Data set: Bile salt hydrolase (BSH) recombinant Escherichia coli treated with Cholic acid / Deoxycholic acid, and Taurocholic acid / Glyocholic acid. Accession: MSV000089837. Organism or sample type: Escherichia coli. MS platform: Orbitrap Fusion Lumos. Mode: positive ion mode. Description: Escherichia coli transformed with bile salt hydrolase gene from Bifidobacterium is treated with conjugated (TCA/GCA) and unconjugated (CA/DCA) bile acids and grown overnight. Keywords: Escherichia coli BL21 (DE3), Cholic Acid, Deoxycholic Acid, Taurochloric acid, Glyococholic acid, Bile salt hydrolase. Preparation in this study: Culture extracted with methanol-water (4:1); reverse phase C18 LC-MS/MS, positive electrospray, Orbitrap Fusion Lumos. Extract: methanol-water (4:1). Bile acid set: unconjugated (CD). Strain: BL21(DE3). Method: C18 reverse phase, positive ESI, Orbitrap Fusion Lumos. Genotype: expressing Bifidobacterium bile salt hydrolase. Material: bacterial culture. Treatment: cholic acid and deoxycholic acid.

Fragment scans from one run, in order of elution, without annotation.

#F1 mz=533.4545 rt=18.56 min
(73.8871,5) (74.9297,5) (81.9968,6) (82.9839,5) (83.8808,5) (87.8918,5) (94.9251,5) (111.0632,5) (114.0691,6) (114.1285,6) (147.8329,6) (148.0591,8) (148.0640,11) (148.0695,11) (148.0743,16) (148.0796,24) (148.0849,20) (148.0899,16) (148.0946,13) (148.0999,9) (203.1215,5) (223.8534,6) (353.3169,6) (368.3650,8) (533.4545,100)

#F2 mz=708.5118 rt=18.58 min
(327.0784,25) (383.1416,12) (407.0381,3) (439.2039,12) (495.2665,64) (551.3291,49) (607.3917,38) (663.4539,100) (708.5111,14)

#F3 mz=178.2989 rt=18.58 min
(66.0612,10) (101.0488,9) (121.0886,29) (134.0963,100) (135.1039,11) (144.0421,9) (148.0556,9) (148.0609,11) (148.0658,21) (148.0718,27) (148.0770,43) (148.0829,47) (148.0883,26) (148.0939,22) (148.0994,13) (148.1048,14) (149.1197,41) (163.1361,12) (164.0571,9)

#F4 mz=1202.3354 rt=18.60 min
(111.9214,14) (122.9670,17) (129.0979,18) (141.8132,19) (167.0555,29) (209.2213,24) (216.1571,30) (219.1633,25) (227.2090,24) (239.0950,53) (286.3362,22) (295.1378,23) (299.0616,100) (359.0287,39) (429.0894,57) (442.7465,24) (533.8726,25) (648.2977,26) (666.9490,26) (778.4996,30) (863.3522,33)

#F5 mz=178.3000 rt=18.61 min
(51.9633,10) (60.0819,13) (92.8845,11) (121.0886,14) (134.0963,100) (149.1198,41) (163.1352,16) (166.8637,11) (167.9968,14)

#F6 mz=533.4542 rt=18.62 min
(95.8865,5) (141.0340,5) (148.0634,9) (148.0687,14) (148.0738,13) (148.0796,25) (148.0853,18) (148.0907,14) (148.0959,13) (149.8380,5) (200.7748,5) (212.1791,5) (215.0155,6) (308.9672,5) (465.8905,5) (483.9140,5) (533.4542,100)

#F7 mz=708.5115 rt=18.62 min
(86.9066,4) (110.0107,4) (118.1034,4) (126.1587,4) (182.0224,4) (228.1770,4) (243.7933,4) (249.2445,4) (250.1494,4) (321.8219,4) (327.0798,36) (336.1233,5) (383.1429,18) (394.3730,5) (406.9568,4) (439.2048,16) (444.3684,4) (473.7873,4) (495.2686,72) (528.9890,4) (551.3320,48) (607.3944,37) (624.4277,4) (663.4570,100) (663.4957,5) (695.1247,5) (708.5145,12)

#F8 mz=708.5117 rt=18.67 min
(137.1691,3) (300.0362,4) (327.0798,47) (346.9714,4) (383.1429,26) (439.2058,17) (467.1128,3) (495.2686,59) (536.8367,4) (551.3315,48) (551.3583,4) (607.3951,34) (663.4570,100) (704.1985,4) (708.5153,11)

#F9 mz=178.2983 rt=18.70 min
(66.0484,10) (121.0885,25) (134.0963,100) (135.1042,14) (149.1199,52) (163.1355,17)

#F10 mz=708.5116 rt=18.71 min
(87.0527,3) (87.0642,3) (182.9699,3) (220.0979,4) (327.0799,37) (329.9899,3) (383.1430,21) (384.9736,3) (439.2056,12) (495.2687,58) (538.6990,4) (551.3315,38) (559.7333,3) (562.9767,4) (607.3948,40) (663.4570,100) (684.8625,4) (697.5480,4) (708.5157,8)

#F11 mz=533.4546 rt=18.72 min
(94.8918,5) (105.0612,5) (226.8714,5) (263.1665,5) (276.0183,6) (439.9902,5) (533.4543,100)

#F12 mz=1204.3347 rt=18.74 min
(120.1318,20) (139.0532,20) (147.0396,22) (147.8660,25) (163.9017,25) (174.1727,25) (239.0952,53) (251.8697,28) (255.8047,27) (285.7785,27) (299.0618,100) (355.0700,69) (393.0120,32) (429.0888,70) (430.0895,55) (431.0862,36) (438.8502,31) (445.3160,29) (520.4915,37) (529.6815,29) (539.8463,30) (746.9018,28) (790.2665,31) (812.7631,34)

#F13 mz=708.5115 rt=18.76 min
(85.9804,3) (119.1489,4) (145.8110,3) (191.1911,3) (327.0675,4) (327.0799,17) (327.7001,3) (383.1429,14) (439.2063,10) (476.7515,4) (495.2686,50) (551.3314,32) (578.1359,4) (607.3949,32) (663.4572,100) (708.5139,12)

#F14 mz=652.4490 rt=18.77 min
(251.0468,4) (327.0779,28) (397.1562,10) (437.9299,3) (467.2344,43) (537.3130,100) (607.3911,95) (652.4477,7)

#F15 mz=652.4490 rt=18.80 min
(84.1045,6) (90.9381,6) (94.9709,5) (134.0864,6) (148.0547,6) (148.0594,5) (148.0651,10) (148.0709,13) (148.0757,24) (148.0815,30) (148.0870,18) (148.0926,18) (148.0979,12) (148.1031,8) (158.0737,6) (199.0892,6) (293.2239,6) (328.0818,10) (329.0842,7) (402.3535,6) (468.2386,8) (469.2414,12) (538.3166,14) (539.3196,36) (608.3942,14) (609.3982,100)

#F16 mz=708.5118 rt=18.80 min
(102.1282,16) (152.0200,4) (166.8092,3) (178.8889,3) (221.7966,3) (259.2879,4) (273.9603,4) (313.8137,4) (327.0797,32) (383.1428,15) (403.0982,4) (426.3257,4) (439.2059,20) (451.5348,4) (467.2748,3) (495.2686,87) (551.3317,66) (571.2137,3) (607.3944,45) (626.1413,4) (663.4572,100) (708.5161,12)

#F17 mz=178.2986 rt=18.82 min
(56.0106,19) (75.9697,20) (75.9949,22) (109.1279,19) (118.1456,22) (121.0885,41) (121.1239,20) (134.0963,90) (148.0582,28) (148.0638,34) (148.0688,44) (148.0741,68) (148.0796,100) (148.0853,78) (148.0905,47) (148.0958,44) (148.1011,30) (148.1114,22) (149.1197,45)

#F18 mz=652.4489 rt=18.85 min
(327.0779,30) (397.1564,14) (467.2347,37) (537.3130,100) (607.3912,97) (652.4488,8)

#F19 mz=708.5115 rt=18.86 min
(95.8621,3) (102.1280,6) (104.9384,3) (147.9794,3) (170.9003,3) (212.8450,4) (320.2377,4) (327.0797,34) (343.1504,4) (363.4430,3) (372.1452,4) (383.1432,16) (439.2052,10) (447.0157,4) (495.2687,33) (509.1419,4) (551.3316,26) (607.3943,24) (624.8683,4) (663.4570,100) (673.2042,4) (708.5141,6)

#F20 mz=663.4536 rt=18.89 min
(89.0824,5) (107.9976,5) (125.9068,6) (233.1789,5) (236.8462,7) (238.2211,5) (251.0477,5) (327.0781,71) (348.2674,6) (383.1407,22) (397.7283,6) (439.2032,31) (495.2660,100) (525.1214,5) (548.9673,5) (551.3283,53) (607.3911,78) (653.2475,7) (663.4536,72)

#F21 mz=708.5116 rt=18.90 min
(81.0804,8) (81.8693,7) (102.8628,6) (176.1754,6) (211.9945,7) (259.8159,7) (327.0795,30) (375.8073,7) (383.1433,21) (439.2059,16) (461.2331,7) (495.2685,90) (539.6212,7) (541.7310,7) (551.3312,63) (607.3937,50) (663.4568,100) (708.5168,14)

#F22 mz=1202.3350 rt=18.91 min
(112.0265,16) (116.0315,17) (125.0304,19) (128.0990,21) (167.0556,34) (178.2321,30) (194.0873,27) (239.0949,90) (257.1866,31) (283.0307,33) (299.0620,67) (300.0615,36) (312.3701,30) (319.0915,33) (355.0703,77) (359.0274,48) (429.0886,100) (503.1064,44) (546.1353,32)

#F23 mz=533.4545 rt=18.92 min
(257.3015,4) (269.3041,4) (280.1447,4) (294.1057,5) (474.8842,5) (533.4543,100)

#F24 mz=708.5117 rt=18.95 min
(126.1126,7) (168.0438,7) (175.1578,7) (243.9605,7) (303.8290,8) (312.7624,8) (327.0798,53) (383.1432,32) (410.9081,8) (425.0351,7) (439.2045,17) (494.3269,7) (495.2686,62) (551.3317,36) (607.3950,53) (634.9642,8) (642.5760,7) (651.6708,8) (663.4571,100) (708.5157,21)

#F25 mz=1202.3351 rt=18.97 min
(113.0735,12) (115.9603,12) (167.0555,17) (174.0197,15) (203.8978,16) (208.8494,18) (225.0430,23) (233.0119,20) (239.0950,45) (263.0381,22) (299.0616,100) (355.0698,86) (359.0284,44) (427.4886,20) (429.0890,42) (434.9218,19) (449.1001,21) (536.6599,19) (732.0222,21) (760.0258,18) (778.4675,19) (840.6267,20) (975.8991,22) (1048.1702,23)

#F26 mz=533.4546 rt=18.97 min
(148.0367,6) (148.0804,28) (152.8041,5) (152.8613,7) (159.8347,6) (465.0957,6) (533.4545,100)

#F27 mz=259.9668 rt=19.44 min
(176.9738,10) (190.9626,4) (206.9397,6) (218.9398,3) (236.9502,100) (254.9608,5) (259.9662,16)

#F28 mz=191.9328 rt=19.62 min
(64.9272,32) (100.0243,9) (105.0032,9) (105.9537,10) (105.9629,7) (106.9665,3) (118.0347,4) (123.9643,100) (128.0192,30) (145.9903,4) (146.0298,7) (146.9802,15) (148.0616,4) (148.0670,6) (148.0718,6) (148.0772,10) (148.0828,12) (148.0882,8) (148.0930,5) (148.0985,4)

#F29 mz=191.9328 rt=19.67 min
(64.9272,34) (65.0932,3) (68.9521,5) (86.9927,4) (100.0242,9) (105.0032,9) (105.9537,6) (105.9628,7) (106.9663,4) (110.0087,3) (123.9643,100) (128.0192,24) (146.9803,11) (148.0604,4) (148.0657,7) (148.0706,10) (148.0759,11) (148.0814,15) (148.0869,9) (148.0921,9) (148.0976,6) (148.1027,4)
